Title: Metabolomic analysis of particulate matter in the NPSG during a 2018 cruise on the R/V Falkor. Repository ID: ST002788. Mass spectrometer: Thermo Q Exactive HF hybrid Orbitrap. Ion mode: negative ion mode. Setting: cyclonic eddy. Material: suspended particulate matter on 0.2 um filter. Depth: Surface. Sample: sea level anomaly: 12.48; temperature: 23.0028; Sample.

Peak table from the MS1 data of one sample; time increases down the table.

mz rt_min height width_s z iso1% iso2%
173.046 20.51 3.2e5 6 - - -
140.046 20.51 3.1e5 11 - - -
116.024 20.51 3.1e5 7 - - -
76.987 20.51 2.9e5 11 - - -
94.029 20.51 2.8e5 10 - - -
114.018 20.51 2.5e5 11 - - -
216.088 20.51 2.2e5 9 - - -
96.055 20.51 1.9e5 11 - - -
146.071 20.51 1.8e5 13 - - -
190.943 20.53 6.8e5 88 - - -
121.051 20.53 6.7e5 6 - - -
118.040 20.53 6.6e5 7 - - -
159.067 20.53 6.2e5 6 - - -
123.055 20.53 6.2e5 13 - - -
150.066 20.53 6.1e5 12 - - -
175.062 20.53 5.6e5 6 - - -
133.051 20.53 4.8e5 19 - - -
162.066 20.53 4.7e5 9 - - -
160.051 20.53 3.4e5 5 - - -
119.024 20.53 3.3e5 18 - - -
351.874 20.53 2.7e5 50 - - -
885.694 20.53 2.6e5 21 - - -
767.749 20.53 2.2e5 5 - - -
125.035 20.54 5.5e5 7 - - -
93.008 20.54 5.3e5 23 - - -
121.040 20.54 5.0e5 6 - - -
356.873 20.54 4.9e5 28 - - -
548.829 20.54 4.7e5 8 - - -
187.062 20.54 4.3e5 5 - - -
133.040 20.54 3.1e5 21 - - -
146.035 20.54 2.8e5 11 - - -
144.056 20.54 2.7e5 7 - - -
87.044 20.54 2.6e5 11 - - -
363.860 20.54 2.2e5 21 - - -
442.850 20.54 1.7e5 7 - - -
780.736 20.56 2.9e5 19 - - -
470.838 20.57 3.2e5 19 - - -
681.753 20.57 3.0e5 25 - - -
754.417 20.57 3.0e5 9 - - -
134.071 20.57 2.4e5 5 - - -
161.951 20.57 1.5e5 10 - - -
668.764 20.59 5.1e5 38 - - -
803.070 20.59 3.1e5 8 - - -
61.027 20.59 2.7e5 25 - - -
507.334 20.59 1.9e5 6 - - -
534.816 20.60 5.5e5 24 - - -
369.386 20.60 2.2e5 20 - - -
630.772 20.60 2.2e5 9 - - -
568.304 20.62 3.0e5 26 - - -
524.806 20.63 2.6e5 34 - - -
457.838 20.63 2.1e5 26 - - -
606.787 20.63 1.9e5 9 - - -
609.791 20.64 5.6e5 50 - - -
568.812 20.64 4.2e5 12 - - -
768.083 20.64 3.1e5 13 - - -
822.754 20.64 3.0e5 16 - - -
182.931 20.66 5.7e5 53 - - -
651.783 20.66 3.3e5 38 - - -
602.806 20.66 2.8e5 22 - - -
514.819 20.66 2.5e5 22 - - -
434.843 20.67 2.5e5 11 - - -
160.051 20.67 2.4e5 12 - - -
87.044 20.67 2.0e5 23 - - -
283.264 20.67 1.7e5 7 - - -
177.078 20.67 1.4e5 4 - - -
747.246 20.69 2.4e5 11 - - -
202.073 20.69 2.0e5 12 - - -
81.014 20.69 1.8e5 13 - - -
621.788 20.70 5.5e5 20 - - -
720.267 20.70 2.9e5 10 - - -
342.883 20.70 2.6e5 35 - - -
82.974 20.70 2.2e5 9 - - -
61.115 20.72 6.5e5 13 - - -
60.869 20.72 5.9e5 11 - - -
167.960 20.72 5.4e5 90 - - -
588.799 20.72 3.6e5 28 - - -
885.694 20.72 2.8e5 6 - - -
273.925 20.72 2.5e5 8 - - -
629.774 20.72 2.5e5 9 - - -
644.299 20.72 1.7e5 11 - - -
60.870 20.73 5.6e5 7 - - -
402.372 20.73 4.4e5 25 - - -
243.919 20.73 2.9e5 17 - - -
652.817 20.75 4.0e5 21 - - -
788.748 20.75 2.4e5 5 - - -
473.860 20.75 2.0e5 21 - - -
865.372 20.76 3.1e5 10 - - -
161.046 20.76 3.0e5 23 - - -
782.078 20.76 2.6e5 4 - - -
201.077 20.76 2.3e5 4 - - -
614.301 20.76 2.2e5 7 - - -
190.073 20.76 2.2e5 7 - - -
166.061 20.76 2.0e5 7 - - -
356.375 20.78 6.1e5 50 - - -
727.751 20.78 3.8e5 21 - - -
681.754 20.78 3.1e5 5 - - -
186.972 20.78 2.6e5 9 - - -
116.024 20.78 2.1e5 15 - - -
805.737 20.78 2.1e5 10 - - -
750.764 20.78 1.7e5 5 - - -
